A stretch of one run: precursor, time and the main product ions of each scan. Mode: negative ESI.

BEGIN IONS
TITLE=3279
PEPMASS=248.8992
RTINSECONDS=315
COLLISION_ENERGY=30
248.9027 1
248.9423 1
248.9731 100
248.9969 1
249.0031 1
END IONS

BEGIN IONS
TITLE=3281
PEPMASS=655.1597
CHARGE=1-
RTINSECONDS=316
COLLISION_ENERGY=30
91.0210 100
100.9326 37
115.9198 41
158.9745 24
165.0397 82
212.7605 69
212.7730 34
223.0284 44
256.3102 19
274.0006 20
END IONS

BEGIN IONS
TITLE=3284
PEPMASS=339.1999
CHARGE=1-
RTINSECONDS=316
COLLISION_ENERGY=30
54.0598 5
92.0223 5
162.1134 4
203.0161 5
210.2487 19
210.2616 54
339.2001 100
END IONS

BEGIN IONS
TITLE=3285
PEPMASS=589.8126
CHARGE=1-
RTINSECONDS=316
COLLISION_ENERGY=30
61.9873 100
75.9814 32
82.0362 32
151.0804 35
154.9136 36
162.1168 42
167.1331 32
285.8522 37
389.0333 33
564.8157 35
END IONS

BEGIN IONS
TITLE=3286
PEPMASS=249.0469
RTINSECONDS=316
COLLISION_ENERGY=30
248.9426 1
248.9731 100
248.9972 1
249.0035 1
249.0426 1
END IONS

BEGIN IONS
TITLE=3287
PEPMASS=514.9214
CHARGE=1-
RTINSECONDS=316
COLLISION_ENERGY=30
50.9696 100
92.8745 83
124.0664 77
127.1347 77
167.0558 84
239.8457 92
270.0283 79
275.0642 88
END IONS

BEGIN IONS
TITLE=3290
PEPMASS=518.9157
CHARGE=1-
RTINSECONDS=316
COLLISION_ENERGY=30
75.1019 86
125.1207 88
258.8864 100
390.1593 100
453.0423 91
480.8098 98
END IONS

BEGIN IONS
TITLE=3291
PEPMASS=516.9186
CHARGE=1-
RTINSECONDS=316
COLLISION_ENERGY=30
125.8290 63
207.2453 74
365.3513 91
377.4488 100
END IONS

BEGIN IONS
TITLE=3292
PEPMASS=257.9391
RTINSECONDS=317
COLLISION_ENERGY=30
109.1300 4
128.0091 11
129.1698 4
162.1054 5
257.9391 100
END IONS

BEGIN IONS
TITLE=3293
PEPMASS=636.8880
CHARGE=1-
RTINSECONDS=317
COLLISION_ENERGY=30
100.9323 100
115.9198 66
222.2206 47
274.1281 49
304.2005 47
310.2012 44
329.1341 47
381.1082 50
465.1959 53
607.1636 51
END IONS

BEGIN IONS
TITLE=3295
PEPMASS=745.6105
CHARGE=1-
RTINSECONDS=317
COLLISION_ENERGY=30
84.9834 7
203.8068 6
210.2257 13
210.2374 100
384.7153 7
421.9709 6
603.9247 7
646.8806 7
END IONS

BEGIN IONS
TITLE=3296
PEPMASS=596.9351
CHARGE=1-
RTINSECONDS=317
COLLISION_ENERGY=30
87.9296 84
115.9199 100
187.0884 77
343.8321 80
383.7041 83
403.6737 83
413.4322 92
535.0452 81
562.0228 74
578.7230 77
END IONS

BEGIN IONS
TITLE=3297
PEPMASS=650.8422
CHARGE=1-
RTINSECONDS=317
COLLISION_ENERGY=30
56.0304 24
100.9324 96
115.9196 74
151.0782 27
158.9745 100
166.1185 27
191.1884 28
367.0645 30
545.8002 31
596.3030 30
END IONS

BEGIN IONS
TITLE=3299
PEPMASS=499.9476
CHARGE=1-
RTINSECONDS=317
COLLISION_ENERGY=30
56.9779 7
61.9872 37
108.0187 7
163.1172 7
210.1828 37
210.1953 100
240.2527 8
432.2500 9
END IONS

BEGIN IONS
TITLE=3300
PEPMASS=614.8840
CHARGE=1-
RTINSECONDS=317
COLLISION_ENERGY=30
60.0060 82
148.8867 85
213.0367 83
258.0662 100
295.7840 85
390.3543 91
415.2405 93
419.7922 95
483.4063 98
523.3355 96
END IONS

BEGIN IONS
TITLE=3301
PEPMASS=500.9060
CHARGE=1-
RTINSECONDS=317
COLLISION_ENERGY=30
65.9629 74
154.8118 77
162.1187 76
232.1494 76
242.0531 100
308.3394 79
310.0868 86
434.0543 83
END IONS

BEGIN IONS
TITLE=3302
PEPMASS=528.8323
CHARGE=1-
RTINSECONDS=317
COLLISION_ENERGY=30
55.9833 86
118.9053 88
154.8335 85
160.9969 100
185.0651 84
325.3340 85
407.4265 86
END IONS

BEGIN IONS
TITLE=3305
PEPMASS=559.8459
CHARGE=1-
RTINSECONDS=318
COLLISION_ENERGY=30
61.9873 100
87.0843 33
97.0974 38
124.0649 31
171.1491 36
171.9636 34
248.2877 36
END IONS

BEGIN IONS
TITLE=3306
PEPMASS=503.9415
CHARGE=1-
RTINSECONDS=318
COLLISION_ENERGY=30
61.9872 100
148.8711 44
155.8690 47
164.0402 49
164.9879 45
246.1302 49
288.1974 45
END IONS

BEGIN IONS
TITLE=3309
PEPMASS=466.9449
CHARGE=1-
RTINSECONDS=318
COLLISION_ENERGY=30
50.9984 77
51.9692 78
168.0074 100
231.0520 87
END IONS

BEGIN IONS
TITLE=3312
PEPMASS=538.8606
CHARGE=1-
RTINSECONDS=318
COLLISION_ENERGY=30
156.0557 81
279.2617 85
338.6729 84
454.8153 94
496.1802 100
END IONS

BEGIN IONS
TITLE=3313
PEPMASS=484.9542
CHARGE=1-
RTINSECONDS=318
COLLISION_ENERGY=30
134.9900 27
147.8674 34
210.7542 100
210.7638 37
245.9722 28
274.1649 32
325.0274 30
340.0289 28
403.0872 29
446.2058 33
END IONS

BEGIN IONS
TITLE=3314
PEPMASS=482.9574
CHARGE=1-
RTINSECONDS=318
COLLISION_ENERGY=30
73.9958 78
93.0829 83
127.0805 94
168.1731 82
192.9134 89
400.8680 95
446.3073 90
466.7662 100
END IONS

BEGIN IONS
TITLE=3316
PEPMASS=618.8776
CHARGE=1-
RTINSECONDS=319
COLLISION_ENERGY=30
65.0867 29
100.9326 40
115.9195 29
153.8659 26
184.0756 26
210.1693 100
210.1905 43
341.9763 26
365.2156 28
577.3251 26
END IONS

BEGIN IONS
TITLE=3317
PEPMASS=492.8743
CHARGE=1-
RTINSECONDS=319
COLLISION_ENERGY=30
55.7075 7
59.2501 7
62.4323 7
75.4147 6
175.7412 6
180.2872 6
210.2197 14
210.2304 100
302.6091 14
458.7328 7
END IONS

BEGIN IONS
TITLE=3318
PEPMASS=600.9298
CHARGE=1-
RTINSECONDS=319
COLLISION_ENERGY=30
53.8955 65
111.9637 67
210.2280 100
306.8011 68
474.1156 83
END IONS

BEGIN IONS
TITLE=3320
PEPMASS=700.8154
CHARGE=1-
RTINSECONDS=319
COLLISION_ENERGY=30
100.9327 62
114.9273 36
115.9195 100
144.1571 34
158.9748 52
214.7708 82
214.7831 87
568.2517 41
676.9509 40
693.5016 38
END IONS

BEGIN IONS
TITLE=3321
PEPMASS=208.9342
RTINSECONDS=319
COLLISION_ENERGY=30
55.5126 51
65.5347 53
68.1239 57
69.5934 47
90.9810 58
96.6738 49
112.9847 100
END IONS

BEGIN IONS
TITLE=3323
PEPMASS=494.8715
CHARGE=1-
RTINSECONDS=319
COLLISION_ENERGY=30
64.0880 71
86.0374 79
162.0654 77
197.8721 70
284.9431 100
343.4133 78
370.6635 78
420.1531 78
END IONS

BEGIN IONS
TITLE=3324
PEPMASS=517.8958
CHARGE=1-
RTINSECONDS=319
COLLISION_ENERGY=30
61.9872 16
64.9115 7
64.9247 5
66.9556 5
112.0583 6
210.2029 13
210.2156 100
212.9519 6
409.9496 6
428.4666 6
END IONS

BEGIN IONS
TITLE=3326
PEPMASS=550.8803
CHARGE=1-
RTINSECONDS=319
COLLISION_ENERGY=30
66.3329 20
75.6406 26
91.3555 27
121.4849 23
130.6140 26
214.5004 100
214.5114 25
249.0080 25
312.4639 25
END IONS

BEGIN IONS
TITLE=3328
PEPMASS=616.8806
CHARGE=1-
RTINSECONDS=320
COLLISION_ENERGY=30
100.9326 7
115.9199 10
158.9747 11
162.0603 7
210.1513 13
210.1620 100
270.0392 7
409.9957 6
585.7586 7
595.6465 7
END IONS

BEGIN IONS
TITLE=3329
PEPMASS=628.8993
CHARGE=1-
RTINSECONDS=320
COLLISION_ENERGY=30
53.9013 7
58.9383 6
151.9302 7
210.2153 14
210.2250 100
218.0836 6
286.1835 6
435.4664 7
471.4785 7
489.9631 6
END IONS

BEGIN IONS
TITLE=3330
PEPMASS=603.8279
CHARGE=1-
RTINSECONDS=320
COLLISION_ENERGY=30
61.9873 30
74.0630 10
101.9796 10
210.8937 100
225.2119 10
230.8622 9
376.0974 9
418.0456 10
429.9459 9
519.4305 10
END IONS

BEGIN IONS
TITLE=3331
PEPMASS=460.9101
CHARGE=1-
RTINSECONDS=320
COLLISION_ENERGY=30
64.0054 20
112.9826 21
120.9832 24
129.0526 22
133.8283 21
206.0242 25
214.9833 100
372.3370 31
436.4369 21
END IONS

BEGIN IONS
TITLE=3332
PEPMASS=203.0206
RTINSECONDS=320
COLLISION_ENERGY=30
62.0531 9
69.4081 11
81.2629 10
85.8563 11
149.6896 10
160.7049 10
161.0098 100
175.3405 12
187.2662 11
193.5240 10
END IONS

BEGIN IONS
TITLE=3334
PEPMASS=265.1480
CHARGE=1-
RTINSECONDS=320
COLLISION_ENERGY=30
54.4037 6
96.9589 7
107.6921 5
142.7322 5
149.3412 6
168.6461 6
199.9141 6
210.2900 86
254.4005 5
265.1480 100
END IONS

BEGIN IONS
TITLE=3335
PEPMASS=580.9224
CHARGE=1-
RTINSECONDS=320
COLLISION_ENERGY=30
89.8880 90
115.9196 88
117.0115 70
129.9081 73
180.0651 100
280.9865 78
392.1947 76
400.0500 81
END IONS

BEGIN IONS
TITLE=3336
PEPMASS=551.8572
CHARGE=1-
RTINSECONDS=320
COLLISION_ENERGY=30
61.9873 100
270.0213 44
363.9590 48
446.2372 47
END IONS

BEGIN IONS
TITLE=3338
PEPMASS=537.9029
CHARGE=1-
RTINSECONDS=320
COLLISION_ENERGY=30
61.9872 100
69.0046 23
70.9524 24
78.9980 27
205.8816 28
214.2119 27
226.2178 25
236.2127 26
END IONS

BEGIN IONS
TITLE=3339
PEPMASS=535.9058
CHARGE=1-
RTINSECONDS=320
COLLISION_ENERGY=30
61.9874 84
162.0663 13
210.1708 100
210.1835 55
210.1917 12
222.0391 12
261.1598 11
345.2754 12
369.8812 11
491.8333 11
END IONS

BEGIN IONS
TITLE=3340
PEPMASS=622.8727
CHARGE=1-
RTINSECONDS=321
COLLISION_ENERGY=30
64.0811 66
70.8833 69
97.9585 65
109.8684 72
132.9181 72
190.0944 72
398.1579 79
523.4009 82
534.0667 100
END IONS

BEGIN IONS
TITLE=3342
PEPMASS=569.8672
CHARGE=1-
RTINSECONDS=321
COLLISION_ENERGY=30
61.9873 100
65.0760 20
191.8062 23
193.9437 21
214.1687 83
214.1822 28
252.3119 20
344.0631 20
439.0468 20
482.0104 21
END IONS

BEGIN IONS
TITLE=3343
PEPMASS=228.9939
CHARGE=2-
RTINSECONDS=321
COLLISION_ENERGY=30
58.1259 12
88.9227 13
112.9845 92
141.8779 13
181.7942 13
182.9878 100
214.5031 57
302.5950 18
404.0609 14
434.0785 14
END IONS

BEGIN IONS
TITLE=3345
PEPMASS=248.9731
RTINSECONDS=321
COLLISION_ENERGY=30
248.9005 1
248.9428 1
248.9731 100
248.9972 1
249.0036 1
END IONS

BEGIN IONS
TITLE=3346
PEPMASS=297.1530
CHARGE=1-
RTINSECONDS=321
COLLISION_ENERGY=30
107.9045 3
247.9979 2
275.7591 3
283.9614 2
297.1529 100
END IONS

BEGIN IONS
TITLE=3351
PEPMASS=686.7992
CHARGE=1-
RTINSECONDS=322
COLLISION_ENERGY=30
76.0509 59
115.9198 84
158.9751 100
162.0792 57
212.9391 59
249.3134 52
258.8073 58
505.5569 54
538.2802 66
666.1680 54
END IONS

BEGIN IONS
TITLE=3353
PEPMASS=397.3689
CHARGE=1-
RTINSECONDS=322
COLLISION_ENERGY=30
59.0128 100
61.9872 51
66.0567 52
94.0624 59
124.8570 55
165.9212 49
168.9114 53
292.9056 49
365.2343 50
397.3680 94
END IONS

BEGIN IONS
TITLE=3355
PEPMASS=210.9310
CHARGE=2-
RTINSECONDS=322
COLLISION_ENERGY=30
53.2766 10
68.9947 12
112.9845 80
162.0966 10
167.1067 9
178.9101 100
214.4955 18
214.5079 21
246.0770 9
302.6048 9
END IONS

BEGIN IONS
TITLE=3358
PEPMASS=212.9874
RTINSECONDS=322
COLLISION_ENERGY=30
50.9487 4
68.9947 5
112.9845 23
116.9442 4
118.9232 9
128.0092 100
168.9884 33
176.9485 7
180.9081 4
198.7723 4
END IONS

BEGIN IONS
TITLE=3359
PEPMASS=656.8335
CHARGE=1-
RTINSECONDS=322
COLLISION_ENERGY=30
50.9280 50
61.9946 53
115.9197 100
116.0074 50
222.2383 55
272.8422 51
381.1123 57
409.3092 51
425.7379 61
524.0764 48
END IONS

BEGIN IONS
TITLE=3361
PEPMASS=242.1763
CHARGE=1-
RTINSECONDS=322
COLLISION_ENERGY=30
53.0086 19
174.9552 53
196.9010 58
225.1492 42
242.1757 100
END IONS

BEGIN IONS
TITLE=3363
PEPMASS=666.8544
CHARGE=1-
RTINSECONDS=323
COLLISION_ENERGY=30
100.9326 27
112.1534 8
115.9197 42
137.9182 7
158.9747 23
210.1467 38
210.1595 100
285.2105 7
END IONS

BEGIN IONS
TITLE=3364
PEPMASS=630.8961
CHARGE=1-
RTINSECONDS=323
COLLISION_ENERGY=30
73.0225 62
100.9325 100
115.9197 95
195.1731 63
END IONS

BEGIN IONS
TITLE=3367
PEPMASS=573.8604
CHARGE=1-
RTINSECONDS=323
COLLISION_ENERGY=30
61.0317 35
61.9873 100
90.0321 35
107.8645 34
249.1969 35
268.7325 38
277.9693 34
441.3804 42
END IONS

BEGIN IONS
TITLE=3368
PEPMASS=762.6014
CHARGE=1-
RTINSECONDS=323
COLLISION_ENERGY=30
61.9873 100
96.9470 7
104.9505 8
116.0409 7
155.1707 8
206.0793 9
423.1841 9
478.3044 9
700.2960 13
END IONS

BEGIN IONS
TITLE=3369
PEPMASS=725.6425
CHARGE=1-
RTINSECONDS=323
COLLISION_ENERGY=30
82.8886 95
87.9749 86
156.1251 85
175.1018 98
199.2082 94
218.0087 96
250.8234 94
296.8333 89
611.3937 100
632.8248 93
END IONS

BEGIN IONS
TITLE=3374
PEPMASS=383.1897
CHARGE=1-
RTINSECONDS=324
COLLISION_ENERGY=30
59.0128 32
99.9246 29
102.0315 28
116.9274 100
119.9663 25
181.0777 29
213.1054 27
374.0731 31
383.1898 82
END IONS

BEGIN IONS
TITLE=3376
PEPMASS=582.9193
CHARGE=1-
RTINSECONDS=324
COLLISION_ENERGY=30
64.9206 17
91.9444 17
112.0995 15
115.9199 24
210.2629 100
463.2402 18
474.2651 17
513.0329 18
531.1483 18
END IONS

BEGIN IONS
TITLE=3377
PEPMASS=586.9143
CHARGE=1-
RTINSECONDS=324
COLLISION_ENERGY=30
54.9398 31
70.1016 30
84.9418 33
115.9195 32
121.0588 30
213.0225 100
213.0351 99
230.7863 37
363.2150 33
449.7178 31
END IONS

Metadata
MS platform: Thermo Q Exactive HF-X Orbitrap
Method: reversed phase C30, polarity switching
Run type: pooled QC
Sample: material: Blood (plasma); sample source: Plasma VLDL Fraction; sec fraction: QC Pool; chromatography: Reversed phase; Thermo Accucore C30 (150 x 2.1 mm, 2.6 µm)
Project: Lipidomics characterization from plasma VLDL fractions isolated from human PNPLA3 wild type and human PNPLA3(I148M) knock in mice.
